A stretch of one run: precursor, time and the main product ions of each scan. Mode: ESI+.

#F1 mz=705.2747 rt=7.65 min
100.951 56
161.094 56
213.113 63
265.102 57
293.171 49
301.051 44
314.282 45
397.139 53
537.384 63
590.373 61
593.443 63
600.465 54
619.403 56
646.566 51
678.159 46
703.429 44
703.515 100
703.558 49

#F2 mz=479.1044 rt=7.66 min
157.950 28
177.111 92
177.169 62
178.052 69
199.122 69
209.024 69
245.055 62
291.131 82
293.134 48
299.362 41
360.266 30
371.167 69
388.320 62
397.679 48
416.345 57
439.935 54
449.868 52
460.090 100

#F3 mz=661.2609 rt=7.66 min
97.101 92
157.091 100
162.936 86
164.929 84
200.084 94
202.113 100
204.956 74
223.005 74
301.217 90
337.167 88
383.145 88
420.288 80
438.492 88
527.314 88
533.364 74
575.353 74
639.255 94
659.401 92

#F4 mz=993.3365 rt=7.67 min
117.035 5
148.038 4
189.951 4
354.330 4
359.209 4
369.225 5
461.342 5
475.201 5
476.677 4
478.093 10
478.136 6
479.269 91
480.275 21
537.251 7
537.394 100
537.486 5
538.397 43
539.398 15

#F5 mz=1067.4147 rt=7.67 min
250.109 13
259.119 17
282.914 17
308.714 14
313.175 35
437.210 14
480.906 15
508.837 13
513.241 15
537.402 35
551.338 14
551.414 34
551.881 17
552.411 20
553.366 100
554.380 52
555.358 23
556.366 16

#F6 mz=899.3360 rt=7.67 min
143.015 16
173.126 11
184.886 11
289.032 9
301.204 11
333.199 10
371.213 10
385.183 12
385.232 18
461.222 10
517.326 10
530.367 10
537.393 100
538.397 48
539.395 21
539.441 12
742.008 10
897.658 9

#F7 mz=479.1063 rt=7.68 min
95.086 92
107.049 66
130.126 81
139.004 71
149.015 100
163.043 75
167.995 51
174.080 78
223.936 54
227.029 80
237.054 85
251.048 56
312.315 56
313.104 75
355.660 68
371.173 69
401.792 61
476.272 76

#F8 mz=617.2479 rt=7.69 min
100.112 11
136.937 11
164.900 10
170.935 27
191.989 12
196.952 14
218.998 18
222.941 12
228.817 11
240.960 100
242.958 17
295.141 11
409.144 19
411.137 36
550.155 11
577.328 30
614.917 11
615.431 11

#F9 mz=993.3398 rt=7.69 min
134.997 10
172.116 10
243.950 10
277.174 10
301.106 11
308.098 10
419.243 13
475.713 10
478.087 27
478.340 12
479.089 14
479.268 84
480.261 13
482.272 10
491.313 10
537.390 100
538.396 20
539.395 11

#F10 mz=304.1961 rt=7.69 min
118.935 46
127.901 21
128.066 33
161.001 36
180.950 36
212.237 100
213.232 40
226.943 5
232.104 25
237.116 52
275.167 28
276.151 40
291.093 33

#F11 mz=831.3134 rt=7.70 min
177.097 86
184.886 63
193.085 72
223.891 63
252.883 89
267.086 97
281.075 76
289.055 69
295.137 65
319.212 63
538.380 75
656.412 68
661.461 80
663.413 68
719.477 92
720.447 77
720.490 69
721.479 100

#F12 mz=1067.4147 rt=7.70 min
191.934 14
216.924 16
227.071 20
307.934 14
313.176 14
491.182 28
537.394 28
538.396 20
549.335 14
551.355 34
551.413 31
552.414 20
553.371 100
554.371 45
555.362 20
555.369 34
556.366 16
1005.647 17

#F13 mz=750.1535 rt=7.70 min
331.147 3
333.064 4
335.061 3
387.206 5
487.185 5
489.176 3
631.418 4
653.324 6
654.315 3
693.345 22
694.352 9
695.347 9
696.358 4
709.377 100
710.381 52
711.377 46
712.379 14
713.378 5

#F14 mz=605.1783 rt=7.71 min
147.092 12
161.061 13
180.982 12
212.990 15
369.197 10
371.165 13
433.922 15
516.107 13
516.885 12
519.249 16
537.395 100
538.393 30
539.392 26
562.019 16
569.846 18
575.394 16
601.458 15
603.409 11

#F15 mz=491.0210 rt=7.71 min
211.946 39
262.161 35
333.069 95
334.041 49
334.068 63
335.053 39
350.093 46
361.293 38
363.073 36
364.084 100
365.040 40
366.099 60
367.121 40
382.103 41
387.104 38
410.079 83
414.133 40
446.151 36

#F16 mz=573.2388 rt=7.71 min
162.002 70
177.086 85
222.942 68
240.958 58
272.167 50
307.110 64
313.188 61
367.181 53
370.694 42
379.261 56
409.139 100
460.285 59
471.273 42
474.683 59
515.334 50
515.406 48
538.800 47
571.367 64

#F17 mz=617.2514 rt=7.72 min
113.939 17
168.941 31
187.035 18
208.979 21
209.130 16
219.069 18
222.952 27
240.959 100
242.956 31
249.134 16
358.251 16
409.151 27
410.147 16
571.419 19
572.638 19
577.328 32
579.321 25
580.335 18

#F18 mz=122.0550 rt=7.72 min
106.068 100
107.074 85
108.081 44

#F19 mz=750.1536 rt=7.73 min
333.060 3
387.206 4
441.285 3
487.177 5
491.692 3
521.220 3
653.313 6
654.321 3
655.318 3
693.348 25
694.348 11
695.350 14
696.346 5
709.379 100
710.381 50
711.378 52
712.379 26
713.377 3

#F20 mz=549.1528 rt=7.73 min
117.069 28
133.059 32
135.080 30
161.059 89
167.065 36
170.917 26
179.074 55
180.064 35
225.076 100
228.100 27
249.008 28
249.112 30
298.345 44
352.133 32
438.211 28
490.312 32
491.323 28
546.789 27

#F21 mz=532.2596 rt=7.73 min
105.000 18
115.023 54
124.114 21
125.991 30
129.994 30
133.034 19
135.905 18
143.016 63
161.069 24
183.160 24
203.104 23
308.140 19
433.989 19
445.298 20
466.803 19
513.370 20
529.405 100
530.407 70

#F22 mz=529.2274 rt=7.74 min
115.021 41
123.121 50
133.062 39
134.062 47
137.107 55
142.981 48
143.018 100
161.029 49
183.063 39
185.075 41
189.056 46
225.081 41
240.196 45
310.205 40
313.160 51
477.297 48
480.346 47
527.369 55

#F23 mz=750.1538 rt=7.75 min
331.147 5
387.207 5
447.149 4
487.182 5
521.229 4
631.434 4
653.321 9
655.315 4
656.321 4
693.350 33
694.348 12
695.352 11
696.346 5
709.378 100
710.383 57
711.379 49
712.382 28
713.381 5

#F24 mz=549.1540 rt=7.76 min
105.070 25
121.069 27
133.070 25
148.122 28
161.059 44
179.071 41
207.068 60
225.077 100
235.146 28
353.236 28
377.191 75
433.248 43
438.070 26
439.229 27
445.197 28
489.314 45
490.324 49
491.351 33

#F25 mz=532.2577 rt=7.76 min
115.020 34
143.017 50
145.012 68
155.079 26
157.172 20
160.007 20
225.084 16
299.203 17
304.764 20
342.250 18
343.280 22
359.216 22
363.290 19
369.209 33
497.318 18
529.402 100
530.388 47
530.417 33

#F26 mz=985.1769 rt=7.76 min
116.054 21
128.143 17
172.116 56
173.116 6
204.107 5
210.074 7
265.957 4
268.022 6
284.022 5
286.038 9
288.039 5
395.157 6
471.105 100
472.109 30
473.102 67
474.106 14
475.090 10
537.385 7

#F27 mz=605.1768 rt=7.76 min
200.052 8
238.998 6
250.140 7
282.281 6
310.272 8
310.324 9
369.209 7
417.937 6
499.362 7
537.390 100
538.394 31
539.383 30
539.412 12
546.390 6
557.391 9
597.833 7
602.367 9
603.411 14

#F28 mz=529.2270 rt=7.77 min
105.049 23
115.058 35
123.079 26
133.066 23
143.017 100
151.087 45
167.072 25
179.070 25
226.082 30
227.206 32
242.739 23
298.109 23
342.287 28
361.210 24
439.984 26
466.433 23
479.305 24
527.400 31

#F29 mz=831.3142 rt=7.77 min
159.007 45
177.092 43
239.075 49
240.089 45
252.875 58
267.092 48
277.103 50
285.101 74
304.160 48
315.160 42
346.179 57
374.155 48
442.292 41
537.393 95
719.471 100
770.534 52
828.548 52
829.565 51

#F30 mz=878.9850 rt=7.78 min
116.053 35
117.053 2
128.142 9
172.115 70
173.118 5
174.110 2
208.072 2
226.950 2
268.026 4
270.021 3
286.034 9
288.034 4
365.141 2
471.104 100
472.108 23
473.101 54
474.101 9
475.101 4

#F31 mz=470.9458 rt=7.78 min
98.091 7
106.928 8
116.052 31
117.056 18
171.063 8
171.897 7
172.116 100
172.163 8
172.992 7
173.120 14
174.115 10
208.073 8
220.087 8
224.222 8
234.936 7
285.281 7
288.036 10
354.348 7

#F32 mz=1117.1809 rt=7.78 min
116.053 8
118.047 2
128.144 6
172.115 36
173.117 2
268.023 4
270.022 2
286.034 6
288.032 4
395.167 2
471.103 100
472.104 24
473.104 59
474.104 10
475.097 5
476.098 2
537.393 7
538.397 3

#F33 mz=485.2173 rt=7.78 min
95.089 100
189.915 8
209.119 58
216.110 58
226.076 33
233.233 59
278.329 91
284.740 53
295.086 56
312.206 56
350.719 23
429.779 91
472.778 58
473.930 61
477.476 66
482.381 62
483.339 30

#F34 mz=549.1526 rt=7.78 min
96.906 48
151.072 48
161.063 53
179.068 61
181.084 51
183.073 57
185.081 93
225.081 51
226.028 48
228.083 48
298.346 55
379.212 89
410.387 51
437.206 68
489.320 100
490.326 57
546.378 65
547.363 51

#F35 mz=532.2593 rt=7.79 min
106.952 27
115.018 42
133.032 53
142.960 26
143.017 100
144.020 48
145.008 29
186.076 25
191.063 28
369.205 22
370.204 24
493.358 21
499.358 20
500.252 20
501.227 26
529.397 35
530.412 42
530.535 20

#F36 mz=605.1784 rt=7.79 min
129.099 10
130.135 11
163.070 11
196.985 11
203.189 9
242.271 10
252.953 10
263.752 10
265.060 9
341.312 9
536.009 10
537.390 100
538.394 39
539.398 14
564.282 10
603.408 24
603.417 25
603.526 9

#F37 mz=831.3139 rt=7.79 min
113.136 35
139.077 34
153.090 33
191.113 43
203.062 33
219.067 35
304.174 36
386.314 50
388.198 34
537.389 50
607.340 100
608.357 67
719.434 40
719.478 74
720.461 38
720.502 47
828.554 60
829.536 50

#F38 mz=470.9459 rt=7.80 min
111.083 7
116.024 8
116.051 66
117.056 7
122.988 8
128.142 9
129.989 10
172.114 100
173.119 16
174.111 14
179.064 9
204.098 7
208.072 7
243.933 7
271.005 9
284.021 7
413.334 8
469.385 8

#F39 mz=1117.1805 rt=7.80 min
116.053 11
128.143 6
172.114 48
173.119 5
174.107 3
208.073 3
243.949 2
268.025 3
286.033 5
288.034 6
471.103 100
471.225 3
472.107 28
473.099 69
474.100 13
474.932 2
475.098 9
537.389 14

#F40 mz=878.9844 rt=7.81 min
116.053 16
118.048 13
158.967 10
172.114 46
174.112 5
226.952 11
268.023 11
286.037 18
288.030 7
352.427 5
364.227 5
365.129 5
471.101 100
472.103 23
473.099 59
474.102 14
475.087 6
538.386 6

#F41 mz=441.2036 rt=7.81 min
109.067 100
119.088 77
147.116 77
147.862 63
149.131 96
238.905 21
258.160 75
294.105 73
311.295 83
392.049 44
393.173 81
399.230 77
400.265 69
420.854 83
438.248 71
438.486 25

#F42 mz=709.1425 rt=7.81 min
133.077 86
139.911 58
296.900 57
351.080 58
353.212 57
361.209 72
371.165 57
374.242 65
537.393 69
626.469 68
664.336 57
696.354 63
705.476 58
706.475 72
706.569 82
707.141 58
707.426 63
707.459 100

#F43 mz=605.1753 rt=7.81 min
129.987 6
136.051 7
195.980 7
200.951 8
202.087 10
263.134 8
268.263 7
277.107 8
286.121 8
425.247 7
463.308 7
493.388 8
531.364 9
537.389 100
538.396 30
539.387 14
603.417 10
603.480 7

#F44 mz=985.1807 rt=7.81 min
116.053 18
118.044 11
128.142 9
140.840 14
172.114 81
173.114 10
252.886 11
268.016 15
333.095 12
397.156 11
471.103 100
471.937 10
472.113 44
473.096 92
474.103 10
520.201 10
537.392 15
982.724 13

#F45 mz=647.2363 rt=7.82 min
147.114 100
178.052 25
189.164 36
235.051 54
236.054 37
291.113 86
292.117 27
347.178 74
348.173 26
367.137 37
392.314 26
423.192 29
424.210 32
441.290 50
442.282 27
535.320 42
536.317 35
537.394 29

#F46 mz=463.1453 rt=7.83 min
107.963 49
130.974 63
133.085 47
184.886 72
237.091 43
237.131 37
273.107 40
302.122 34
302.846 47
303.098 100
329.100 35
330.739 45
331.333 53
333.127 34
335.163 43
351.175 55
377.183 54
407.248 52

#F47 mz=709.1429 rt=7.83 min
133.105 56
134.019 52
198.109 51
260.128 54
261.073 59
311.286 48
328.235 51
367.181 50
371.163 56
423.382 47
528.021 49
537.393 72
538.396 54
653.339 68
694.335 61
705.620 61
707.453 78
707.513 100

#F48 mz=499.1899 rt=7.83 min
158.964 68
166.993 91
184.886 74
243.126 68
249.043 79
252.886 74
269.138 92
283.261 67
333.158 64
357.140 79
369.198 100
370.200 55
381.742 55
431.344 62
460.316 58
497.273 58
497.323 64
497.389 59

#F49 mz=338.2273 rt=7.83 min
107.084 100
125.092 40
153.129 45
160.915 33
165.937 36
264.836 36
311.149 24
320.333 40
323.160 42
336.165 35

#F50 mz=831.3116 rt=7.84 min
134.997 55
185.086 51
207.135 63
216.107 52
216.924 57
277.097 51
285.069 59
286.109 52
400.234 51
420.239 49
503.409 52
537.367 69
590.367 62
607.340 68
719.427 59
719.471 80
802.328 51
829.560 100

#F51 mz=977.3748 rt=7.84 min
165.097 10
172.108 9
197.927 8
226.951 19
243.108 10
344.164 9
346.776 10
439.137 9
459.325 11
463.300 100
463.729 9
464.301 28
465.324 14
466.315 13
537.392 22
537.526 10
538.391 13
539.407 10

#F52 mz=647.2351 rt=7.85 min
134.106 37
137.007 35
147.118 74
235.053 59
262.110 34
284.160 70
291.115 85
292.117 55
326.166 37
347.176 100
348.183 46
423.199 81
441.290 73
442.282 52
535.323 72
537.353 62
590.391 37
643.475 43

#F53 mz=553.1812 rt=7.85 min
117.093 18
129.987 19
158.115 18
160.814 30
177.055 22
185.891 21
262.061 19
269.874 18
298.330 24
298.357 19
315.115 18
324.834 21
326.305 25
506.356 18
550.625 48
551.354 39
551.417 100
551.633 82

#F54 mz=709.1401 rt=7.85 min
186.907 30
205.086 29
219.096 35
232.899 29
265.200 29
273.177 30
287.154 31
327.044 29
353.131 29
371.815 29
441.318 33
523.231 36
537.394 100
538.423 33
626.347 30
656.845 35
705.502 31
707.452 30

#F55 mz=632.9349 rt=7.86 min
145.998 38
158.964 46
167.055 38
192.066 43
205.937 36
226.947 38
240.965 37
248.128 100
266.139 65
267.138 50
283.262 48
293.167 37
366.808 39
371.147 40
493.350 37
521.307 42
600.372 39
631.426 62

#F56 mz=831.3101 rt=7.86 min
181.950 36
184.894 44
193.094 55
203.164 38
267.082 32
285.107 67
295.112 39
298.161 36
303.175 34
331.185 35
533.306 37
538.395 52
590.333 37
607.347 42
719.471 100
768.539 37
828.562 33
829.558 79

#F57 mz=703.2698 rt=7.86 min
122.096 44
158.962 41
191.931 46
226.038 51
226.947 100
234.283 45
253.872 53
287.255 46
295.167 62
345.155 43
456.328 41
473.142 56
479.271 44
537.412 46
539.411 41
591.395 100
636.529 59
700.586 41

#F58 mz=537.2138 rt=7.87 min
135.905 20
200.862 31
243.157 21
271.150 26
276.135 24
310.307 24
311.310 23
321.024 20
349.233 20
349.903 20
368.146 20
369.208 100
370.210 23
376.457 25
393.138 26
401.317 21
436.094 23
497.256 22

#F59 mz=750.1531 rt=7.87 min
315.053 2
333.069 2
387.206 3
487.178 3
521.223 2
632.431 2
653.313 5
654.318 2
656.314 2
693.346 17
694.353 9
695.348 8
696.349 4
709.378 100
710.381 57
711.377 45
712.381 14
713.380 4

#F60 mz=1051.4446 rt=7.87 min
537.393 100
538.395 37
539.395 12
540.398 3

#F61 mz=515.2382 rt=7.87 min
97.028 17
105.003 16
115.023 58
116.018 14
119.017 13
125.094 15
125.125 12
127.148 13
133.027 11
143.016 100
144.018 15
145.011 13
172.118 16
247.215 11
248.773 11
301.151 13
453.271 12
513.390 11

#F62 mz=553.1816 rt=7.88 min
133.087 45
158.119 45
245.824 49
284.253 34
299.344 36
300.219 38
313.171 50
314.179 36
317.103 33
326.298 38
416.282 44
435.292 46
511.829 32
518.338 49
550.631 100
550.879 35
551.339 53
551.618 96

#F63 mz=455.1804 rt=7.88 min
147.111 65
184.875 78
200.145 26
299.061 89
339.076 70
339.329 100
371.167 98
379.157 61
388.170 93
451.806 54
453.246 74

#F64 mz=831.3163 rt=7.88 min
113.129 75
159.079 100
207.877 84
218.925 76
269.191 76
305.108 83
306.176 79
360.189 94
403.225 79
454.768 81
564.022 83
656.426 76
657.418 100
664.394 87
716.437 100
719.470 97
729.449 81
770.581 76

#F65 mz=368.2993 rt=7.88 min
184.893 74
324.329 100
366.041 30
366.415 17

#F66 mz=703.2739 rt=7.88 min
135.002 44
156.950 54
226.947 48
233.081 46
362.914 64
389.807 40
517.315 43
529.403 43
537.387 71
591.379 86
591.770 48
592.395 46
608.336 49
665.436 47
699.447 43
700.000 46
701.481 100
701.530 71

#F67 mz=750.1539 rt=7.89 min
333.061 2
387.208 3
487.181 2
488.193 2
489.182 2
521.215 2
631.429 2
653.315 4
655.314 2
693.348 13
694.347 8
695.347 9
696.353 4
709.379 100
710.382 49
711.378 59
712.382 20
713.380 4

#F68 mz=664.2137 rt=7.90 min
127.153 60
137.010 60
184.890 94
221.133 66
226.954 78
277.214 62
295.093 62
312.287 60
341.165 72
356.167 62
551.272 71
602.427 60
611.729 59
635.901 69
643.285 60
659.451 68
661.417 97
661.468 100

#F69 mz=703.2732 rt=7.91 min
148.954 65
158.962 63
205.163 55
226.952 90
252.877 69
361.131 63
364.904 56
371.143 56
372.248 63
405.189 80
479.249 59
537.250 62
591.380 99
699.940 100
700.953 63
701.378 80
701.498 62
701.539 63

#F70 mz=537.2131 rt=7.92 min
95.947 36
111.044 42
129.081 40
133.098 38
181.118 37
184.889 100
208.139 38
254.262 39
289.232 42
343.393 50
346.750 43
351.144 40
369.199 61
370.192 44
443.541 36
490.344 40
535.320 52
535.568 37

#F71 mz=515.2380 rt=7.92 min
107.965 62
115.875 65
140.857 69
143.017 100
144.018 82
146.911 50
166.939 41
172.119 41
202.127 48
252.874 43
256.233 43
291.769 41
345.180 52
375.712 55
379.111 61
395.201 47
421.162 50
513.391 44

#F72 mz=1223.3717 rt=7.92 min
226.948 7
240.957 17
241.965 8
242.952 9
243.965 7
334.147 5
409.146 19
411.141 14
412.147 6
541.206 5
577.333 100
578.333 68
579.333 55
580.339 22
581.328 5
709.382 21
710.383 16
711.377 29

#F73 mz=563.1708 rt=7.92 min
98.064 24
151.076 100
152.075 25
179.069 77
197.080 76
279.085 43
331.181 24
336.144 24
355.949 23
391.210 40
448.270 73
451.226 48
452.253 24
463.259 23
494.597 27
504.337 36
560.390 37
561.402 48

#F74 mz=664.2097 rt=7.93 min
126.857 66
174.935 48
201.096 62
226.945 74
283.260 62
296.284 54
309.270 49
311.286 81
312.293 53
338.161 69
359.137 52
407.900 52
495.273 55
595.204 48
631.428 59
661.244 52
661.476 61
662.440 100

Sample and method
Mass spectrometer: maXis
Material: natural product library compound MLS001140583
Run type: standard
Method: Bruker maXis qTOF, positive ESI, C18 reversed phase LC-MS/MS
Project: NIH Natural Products Library
Repository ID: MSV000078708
